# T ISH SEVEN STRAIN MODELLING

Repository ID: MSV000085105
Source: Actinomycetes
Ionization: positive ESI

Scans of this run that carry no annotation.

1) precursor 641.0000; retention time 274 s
117.9925:12 133.0797:10 147.1207:12 151.1132:10 194.0498:9 209.1157:11 213.1422:12 219.0153:11 223.9998:17 241.1368:9 251.1569:11 255.1639:9 283.1735:10 298.1089:11 309.1352:9 310.9435:22 342.9030:8 349.0107:8 351.0124:9 353.0954:12 382.9993:9 423.0954:9 446.9362:9 467.1637:9 468.0864:9 484.2538:10 491.0051:11 528.0037:11 538.9606:8 577.3254:8 602.0225:100 603.0390:12 608.1863:12 616.0464:12 637.4266:10 638.3638:9

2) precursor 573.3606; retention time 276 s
97.0619:11 117.0576:7 143.1085:9 146.1082:6 183.0780:9 185.1179:6 200.0324:6 215.1392:7 229.1418:43 230.1441:12 243.1199:11 249.0163:6 249.0370:7 249.1489:6 258.0294:8 260.1706:7 273.0049:8 277.1979:8 291.2020:10 292.1911:7 293.2052:6 296.1601:6 303.1805:9 313.1134:8 315.1569:6 332.2466:8 333.0090:6 362.2186:8 374.1909:9 385.0493:6 393.2223:6 425.2552:8 429.2343:6 434.9016:6 571.3261:9 573.3603:100

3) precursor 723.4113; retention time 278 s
132.1050:6 135.1201:8 168.9951:5 178.1317:7 193.0007:5 214.9813:5 250.9002:7 261.1069:5 278.8903:6 280.9813:6 281.1322:5 290.1395:7 291.1006:6 312.0478:6 315.0554:9 316.1784:5 320.7938:7 321.1945:5 333.0247:5 352.9471:5 365.1448:11 413.1189:7 435.0346:5 445.2289:6 481.2240:5 501.2782:5 516.1862:5 622.0354:7 625.2493:5 625.3895:5 644.0325:5 684.9919:5 705.9575:7 715.9501:5 721.4387:8 723.4132:100

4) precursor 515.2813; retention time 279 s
108.9934:2 158.1213:3 169.1221:2 185.1147:2 186.0067:2 195.0258:4 221.0305:4 227.0491:2 239.1712:4 245.0084:2 253.1760:3 263.0668:3 287.1494:2 288.1462:2 297.0367:3 305.1572:4 315.0503:2 331.2126:2 337.2247:3 363.9283:3 365.1414:3 400.0476:3 433.9577:4 451.0510:4 471.1888:3 475.1432:2 476.2944:3 494.3148:3 515.2842:100

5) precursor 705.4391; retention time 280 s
125.0946:2 143.1035:2 200.1079:2 213.1475:2 229.1558:2 243.0833:2 251.1007:2 262.1715:2 262.8753:2 268.9446:2 273.1723:2 283.1131:2 295.2267:2 296.1168:2 308.2791:1 316.8745:2 323.2694:2 325.1966:1 343.9992:2 345.1901:2 483.0219:3 485.1483:2 485.1837:2 503.2876:2 546.0025:2 583.3813:2 588.9771:2 602.0248:5 622.0165:3 622.0531:3 627.4306:2 644.0089:23 645.0200:5 685.9772:2 703.4275:5 705.4401:100

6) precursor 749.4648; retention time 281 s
97.0987:3 127.0754:4 129.0560:4 133.0780:2 151.0336:3 190.9671:2 201.0348:2 213.1336:3 219.0168:4 237.1063:2 247.0562:3 261.9345:4 266.9748:3 275.1823:2 312.9273:3 313.2045:3 321.2404:3 325.0898:2 331.2733:3 384.8977:3 400.1459:3 472.1499:3 493.9610:2 530.2127:2 575.3460:3 584.8671:2 627.2781:3 627.3920:2 627.4250:3 628.4199:5 642.9919:2 649.3851:2 671.4132:2 705.9747:3 747.4345:7 749.4660:100

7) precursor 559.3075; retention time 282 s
205.0281:7 229.1112:5 235.1699:6 237.1655:7 275.0827:5 294.9156:5 307.2381:6 331.1708:5 335.0368:7 346.9694:5 347.0414:7 351.0692:7 356.9137:5 357.0237:7 376.8922:10 379.1415:6 396.8210:5 437.2088:6 437.2353:6 485.0460:6 519.3310:6 559.3076:100

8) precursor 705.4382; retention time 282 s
201.0053:4 203.1253:4 205.1104:3 214.9113:5 228.1383:4 229.1416:19 243.1150:4 248.9079:4 252.2149:3 285.1760:6 295.0217:4 299.0750:4 309.1006:5 337.2065:4 339.2572:6 353.8597:3 393.9551:4 396.2282:4 396.9027:3 424.9322:5 438.0398:5 450.0758:4 455.9996:4 539.1282:4 587.0587:3 602.0225:3 622.0410:3 639.0383:5 639.9916:5 644.0068:30 645.0033:4 645.9973:4 671.2580:3 703.3793:5 703.4290:14 705.4366:100

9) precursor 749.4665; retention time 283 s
129.0533:7 157.0209:7 176.0316:5 188.0237:5 199.1258:5 225.0325:6 227.1530:5 229.1464:20 241.1468:6 255.1906:6 261.1298:6 268.1558:7 270.1902:5 273.0272:6 277.2120:5 278.8888:6 284.9386:5 285.0738:6 288.9255:5 315.1815:6 321.2433:7 323.2499:6 338.2425:5 358.2247:5 391.0482:6 461.1123:5 485.0300:6 589.0114:5 655.4132:6 671.4399:7 685.9385:5 707.0026:6 708.0607:5 747.3802:5 747.4547:27 749.4652:100

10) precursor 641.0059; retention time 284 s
133.0879:5 175.0934:7 177.1104:6 183.1339:6 190.1161:6 216.0576:5 227.1636:5 229.1464:11 255.1593:100 256.1633:16 263.1639:5 279.9621:6 281.1768:11 290.0721:7 299.1833:29 313.2059:6 319.1533:7 321.9475:5 343.2176:14 365.1480:6 387.2402:21 388.2556:5 414.9907:5 431.2527:11 465.2888:5 481.2834:6 515.2233:6 563.4260:6 569.3118:5 582.0275:7 602.0204:31 607.3556:14 608.3690:10 620.2297:5 639.3417:5 640.9965:5

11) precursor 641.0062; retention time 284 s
112.0747:22 117.9928:20 133.0856:24 147.1156:18 158.0790:17 177.1239:25 184.2086:16 185.1206:21 188.0716:20 225.1495:26 228.1077:17 233.9599:16 255.1589:100 258.0190:16 332.9373:22 343.2095:29 369.1085:19 387.2344:24 392.0523:16 409.1677:23 413.2378:17 438.8547:19 460.9593:16 482.1493:17 493.1870:23 518.0019:22 519.0043:47 563.3630:20 597.0339:16 602.0198:88 603.0092:32 603.2427:17 607.3797:29 617.7343:22 625.3608:18 640.9990:23

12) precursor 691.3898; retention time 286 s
115.9588:7 183.0277:6 227.1865:6 243.9756:6 247.0945:8 256.1635:8 257.1691:6 273.1378:5 284.9497:8 316.1135:6 319.1624:6 329.1345:5 337.9260:6 348.0789:5 351.9793:7 362.0867:7 363.1535:6 371.1833:5 399.9738:6 406.2554:9 423.1473:6 429.1676:8 470.1745:5 509.1337:6 518.0155:5 539.9995:6 549.0345:5 571.2242:6 602.0250:8 603.0209:6 611.9474:8 639.0142:6 640.9964:8 655.9313:6 676.0015:6 691.3828:100

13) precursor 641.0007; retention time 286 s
119.0883:35 194.1149:40 221.1341:35 231.0883:29 238.9906:28 255.1605:31 261.1249:35 269.9948:40 276.1669:28 321.2285:28 324.1950:33 341.2011:26 354.9584:28 373.1761:26 383.0366:26 397.1651:30 401.1186:34 412.9280:36 428.0966:29 445.7738:28 450.9509:39 500.1230:32 501.9821:28 539.1176:39 561.0071:35 562.8742:29 582.0363:29 601.9347:26 602.0111:100 603.0070:26 610.9700:32 637.3378:50 638.0649:40 640.9961:46

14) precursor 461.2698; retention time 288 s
95.0467:7 121.0340:5 134.0900:5 143.0849:4 155.0654:6 164.9238:8 166.8532:5 174.0703:9 177.0893:12 181.0430:5 185.0414:4 187.1153:5 188.0683:4 196.0254:7 208.1338:8 222.0051:4 229.0497:5 239.1607:5 240.1042:5 252.0353:6 252.0953:4 253.1770:4 269.1743:4 296.8777:4 306.3280:4 308.1104:6 336.2325:4 355.2241:5 368.0531:4 378.8565:4 402.7360:5 454.7813:4 455.9925:4 459.2510:18 461.2708:100

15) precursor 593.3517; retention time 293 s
119.0496:2 123.1277:2 136.9277:2 140.0648:2 143.0926:4 147.1224:5 164.9162:2 165.1333:2 169.9917:2 171.1190:2 183.1392:2 186.0914:3 193.1178:2 199.1320:2 209.1639:3 225.1430:2 237.0394:2 244.8932:2 246.8757:2 269.1700:4 297.1676:2 299.9084:2 301.0002:2 323.2582:2 323.9846:3 328.8581:2 331.2100:2 332.1889:2 343.8240:2 365.2759:2 464.2567:2 591.3333:11 593.3502:100

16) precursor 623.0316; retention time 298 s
247.9320:4 248.9800:4 269.9367:3 274.9337:4 287.9479:4 289.9421:8 290.9279:4 291.9388:4 329.9575:5 331.9540:15 333.9514:4 349.9627:3 351.9619:10 353.9570:4 371.9669:3 373.9638:4 391.9774:4 393.9702:24 395.9658:4 413.9768:15 415.9719:16 455.9872:21 457.9823:6 475.9937:23 476.9948:3 477.9879:42 478.9893:5 496.0005:3 540.0058:100 541.0095:11 558.0174:32 559.0209:3 623.0319:90

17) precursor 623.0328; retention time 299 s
204.9725:4 267.9415:4 269.9362:5 274.9315:5 287.9476:6 289.9430:10 290.9285:4 291.9388:4 309.9530:4 311.9470:6 329.9562:5 331.9546:13 333.9485:6 351.9592:12 352.9474:4 353.9562:7 373.9633:5 391.9733:4 393.9697:26 395.9662:5 411.9813:4 413.9759:17 415.9727:15 416.9569:4 455.9867:21 457.9816:7 475.9940:23 477.9890:40 478.9878:5 540.0057:100 541.0076:10 558.0179:35 559.0179:4 623.0313:85

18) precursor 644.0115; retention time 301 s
124.1263:25 163.1055:24 164.9296:16 199.1258:24 208.9627:18 213.1551:30 237.0539:19 274.9377:16 298.9332:20 299.1331:17 307.9259:20 315.1927:18 321.2425:18 351.2417:18 369.1783:17 371.2113:37 375.9709:23 385.9800:16 407.2111:22 425.2362:17 442.1547:18 455.9781:18 456.0093:19 463.1462:22 475.1299:18 476.4141:18 477.9747:19 499.8280:18 508.9145:17 529.3407:21 582.0405:24 601.0148:19 602.0347:100 641.3284:83 642.3237:47 644.0067:96

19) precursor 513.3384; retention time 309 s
109.0970:2 133.0833:2 151.0996:1 164.9120:1 171.1356:49 172.1375:5 176.0603:1 185.1422:1 197.0562:1 199.1378:1 208.9908:1 213.1443:1 215.1406:1 216.1407:1 233.0677:1 236.9208:1 248.9693:1 257.1830:1 259.1909:1 263.1638:1 275.1213:1 289.1641:1 303.2218:1 331.1454:1 335.1691:1 336.7968:1 338.8084:1 349.2332:1 354.1684:1 355.2116:1 359.2546:1 438.9735:1 481.2000:1 491.1340:1 493.2555:1 513.3349:100

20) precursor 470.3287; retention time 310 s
118.0815:15 137.0952:18 139.0455:13 147.0824:12 171.1394:100 195.1155:11 219.2042:12 235.0790:15 239.0563:14 241.1355:14 247.0764:12 248.1548:15 249.1337:14 277.0788:12 284.9727:15 297.1712:12 323.2509:57 343.2205:15 365.2354:20 405.2594:15 452.3043:14

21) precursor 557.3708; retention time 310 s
120.0804:1 127.1067:1 133.0859:2 142.9110:1 142.9375:1 169.0476:1 171.1367:45 172.1416:6 173.1452:1 177.0394:1 177.0836:1 178.1086:1 183.1346:1 190.9226:1 204.0213:1 215.1684:1 216.0101:1 216.1352:1 231.9638:1 239.0265:1 243.1205:3 265.0626:1 299.0877:1 299.2049:1 306.1780:1 321.1376:1 325.2787:1 327.1743:1 331.2373:1 385.2000:1 498.9475:1 499.2365:1 539.3790:1 554.3251:1 555.3410:2 557.3633:100

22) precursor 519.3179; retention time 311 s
113.0961:2 121.0358:3 121.1033:3 123.1128:2 135.1139:3 139.1110:3 145.1059:3 147.1143:2 157.1001:2 164.9249:2 173.1396:4 187.1466:2 190.8507:2 200.0938:2 201.0231:2 208.1312:2 223.1712:4 239.1712:3 245.2110:2 247.2025:2 254.2415:2 261.2215:2 279.2241:3 290.8883:2 323.2561:48 324.2607:15 325.2691:2 339.1216:2 348.1818:3 375.1968:3 382.1951:2 480.4837:2 482.2697:2 483.5008:2 516.2894:3 519.3121:100

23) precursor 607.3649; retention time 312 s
95.0792:1 105.0676:2 107.0852:1 109.1042:1 121.1000:2 123.1098:2 133.0897:1 134.0906:1 139.1126:2 140.1170:1 147.1238:1 163.1266:1 163.1524:1 171.1417:2 172.1465:2 177.0951:1 185.1522:1 209.1565:1 211.1270:1 219.2179:1 229.1414:1 242.1393:1 243.2059:1 261.2336:1 277.0974:1 279.2301:2 290.1184:1 323.2585:84 324.2607:22 325.2672:3 385.1891:1 463.2221:1 463.2605:1 604.3908:2 605.4108:1 607.3669:100

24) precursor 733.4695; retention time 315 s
171.1368:1 323.2565:9 324.2634:3 731.4377:2 733.4706:100

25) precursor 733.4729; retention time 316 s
133.0880:1 323.2585:8 324.2592:2 731.4512:2 733.4709:100

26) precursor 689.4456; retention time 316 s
113.0984:1 133.0839:1 136.9180:1 164.9180:1 183.1418:1 279.2293:1 317.2009:1 321.2303:1 323.2559:19 324.2602:2 325.2643:1 375.2008:1 686.4169:1 687.4294:8 689.4445:100

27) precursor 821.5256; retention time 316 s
142.9362:1 274.8844:1 280.2277:1 292.8911:2 294.8880:1 305.2450:1 323.2558:9 324.2592:5 325.2622:1 425.1933:1 539.1255:1 540.1188:1 819.4914:2 821.5180:100

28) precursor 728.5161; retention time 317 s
106.0745:1 107.0870:1 113.0956:4 133.0857:6 154.1340:1 163.1059:1 163.1481:1 177.1119:5 199.1342:2 209.1524:1 211.1739:1 225.1516:1 233.2271:2 238.0374:1 243.2135:1 261.1009:1 261.2163:2 279.2293:3 293.2447:1 305.2449:7 306.2537:2 321.2440:5 323.2560:100 324.2612:20 325.2564:4 329.2549:1 333.0579:2 348.1411:1 349.2694:1 361.1535:1 367.2729:2 409.1640:1 455.3362:1 644.0098:2 725.4277:2 728.5251:1

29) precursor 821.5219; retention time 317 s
133.0869:1 142.9400:2 147.1212:1 279.2236:1 292.8919:4 293.8834:1 294.9062:1 305.2458:1 310.9026:1 315.9060:1 321.2435:1 323.2575:15 324.2635:3 425.1960:2 427.1919:1 441.1529:1 441.1863:1 442.1804:1 463.1408:1 819.5062:3 821.5218:100

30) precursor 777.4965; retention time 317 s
95.0801:1 119.0822:1 135.1139:1 162.2061:1 177.1173:1 189.0412:1 204.1126:1 230.1018:1 235.0410:1 243.2017:1 255.1605:1 263.0945:1 279.2376:1 281.9008:1 293.9911:1 296.9577:1 301.1807:1 307.2591:1 321.2307:1 323.2569:16 324.2636:5 385.0515:1 418.2094:1 426.1835:1 452.0126:1 525.2863:1 558.0063:1 635.3754:1 682.2397:1 719.8420:1 773.2726:1 773.4761:2 773.6432:1 774.4735:4 775.4799:10 777.4957:100

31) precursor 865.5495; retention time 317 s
115.0807:1 121.1025:1 125.0938:1 142.9380:1 153.0898:1 175.1023:1 177.1201:1 195.0511:1 209.1135:1 221.1394:1 261.0328:1 265.2545:1 271.9935:1 278.1179:1 280.2287:1 303.1845:1 303.2326:1 305.2477:1 323.2589:12 324.2604:3 325.2635:3 336.8542:1 367.2916:1 371.2156:1 409.1682:1 413.0042:1 419.1826:1 425.1958:1 441.1743:1 477.0803:1 566.9138:1 622.0385:1 732.9954:1 862.5119:1 863.5300:4 865.5505:100

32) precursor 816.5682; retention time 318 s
109.0983:4 133.0860:8 134.0847:5 151.9792:4 159.1138:4 166.1618:5 177.1167:3 193.1142:4 197.1193:4 202.1752:5 219.1229:4 231.2057:5 239.0999:4 244.2317:6 259.0753:4 259.1669:5 277.2069:4 292.8946:8 305.2396:6 307.2540:6 314.8910:4 321.2392:13 323.2574:100 324.2620:24 334.8295:4 343.2332:5 367.2784:7 368.2841:7 419.2332:4 421.2128:4 426.0238:4 437.1872:4 489.2724:4 717.4844:5 735.4847:4 781.5252:5

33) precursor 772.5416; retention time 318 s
117.0933:10 131.0712:8 149.1318:9 154.0756:8 154.0937:7 159.1201:14 161.1215:7 174.0935:9 177.1082:16 207.1347:7 211.1762:8 224.8790:7 226.1201:12 233.0691:8 233.1618:10 239.1581:8 253.1804:9 275.1960:23 280.2289:7 285.2298:7 305.2508:13 309.1884:11 321.2426:50 322.2408:16 323.2592:100 324.2612:22 339.2584:7 351.2298:7 419.2249:7 464.3179:8 504.1484:9 622.0622:8 646.9909:7 681.0918:7 727.2939:8 769.4299:7

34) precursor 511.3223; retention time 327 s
132.1018:2 134.1053:2 139.1143:1 140.0667:2 142.9390:2 144.9356:2 145.0507:2 147.1175:2 164.9149:2 184.0691:1 189.0233:2 197.0767:1 197.1380:2 199.0937:2 211.0724:1 214.9146:1 215.1287:1 229.2003:1 246.9846:2 251.0745:1 266.2517:1 267.9740:2 271.1228:1 281.0845:1 291.1469:1 311.0136:1 313.1607:1 322.1585:1 324.2809:1 340.2270:1 344.0024:2 345.1535:1 355.0211:2 428.3556:1 509.3021:1 511.3229:100

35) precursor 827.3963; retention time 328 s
133.0846:6 142.9391:74 144.9309:8 157.0498:7 164.9228:15 175.0908:5 176.1511:5 213.1122:5 253.1368:5 257.1866:7 262.8858:100 280.9014:8 287.9045:6 298.8929:5 301.1856:5 305.2369:5 323.2605:10 324.2595:5 353.2258:5 419.1869:6 425.1849:20 425.2203:8 426.2004:10 427.2039:5 436.8192:6 520.2744:8 522.1024:6 542.1166:5 545.1463:15 546.1458:10 616.9183:5 644.0277:7 696.9279:5 780.2919:5 823.5278:8 824.5023:6

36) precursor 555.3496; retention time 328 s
97.0325:1 111.0424:2 113.0949:1 119.0856:1 123.1133:1 135.0884:1 139.1089:1 143.9352:1 145.1099:1 147.1072:1 153.1251:1 161.0961:1 164.9203:1 185.1466:1 186.1569:1 188.1379:1 192.0129:1 199.1686:1 239.1265:1 239.1482:1 243.1190:3 255.1217:1 271.1552:1 291.1918:1 309.2799:2 313.1949:1 319.1467:1 321.2065:2 323.2599:2 343.2143:1 353.2238:1 381.1230:1 393.2046:1 409.1651:1 524.2286:1 555.3497:100

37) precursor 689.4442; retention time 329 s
309.2765:2 321.2365:2 323.2549:4 324.2572:1 569.4021:3 687.4285:100 689.4437:63

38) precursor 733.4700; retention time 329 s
99.0441:1 99.0815:1 143.9961:1 203.9936:1 244.1266:1 286.9515:1 309.2802:8 321.2440:1 321.2654:2 323.2538:6 324.2702:1 324.9209:1 346.2552:1 369.1807:1 387.2517:1 419.2116:1 426.2828:1 613.4301:7 614.4303:3 689.4496:1 731.4541:91 733.4705:100

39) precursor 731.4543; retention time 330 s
133.0843:1 226.1161:1 277.2161:1 303.2287:1 321.2413:2 322.2460:2 323.2568:5 324.2595:2 340.2563:1 341.2557:1 613.4336:1 614.4250:1 728.4232:1 729.4225:1 731.4526:100

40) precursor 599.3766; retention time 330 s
117.0848:2 135.1143:2 140.0679:2 164.9214:3 167.1400:3 182.1548:3 185.1517:32 186.1577:5 193.1186:3 196.0150:3 215.0839:3 222.8793:3 225.1499:2 230.1435:2 233.1634:2 244.2153:3 251.0690:2 255.2081:2 259.0912:2 262.0984:3 278.1644:3 284.0312:3 295.2291:3 311.9590:3 323.2563:18 324.2534:4 332.2621:3 332.9837:3 339.1435:2 437.1908:2 457.2207:2 481.3528:3 503.2615:3 513.0592:4 597.3419:4 599.3749:100
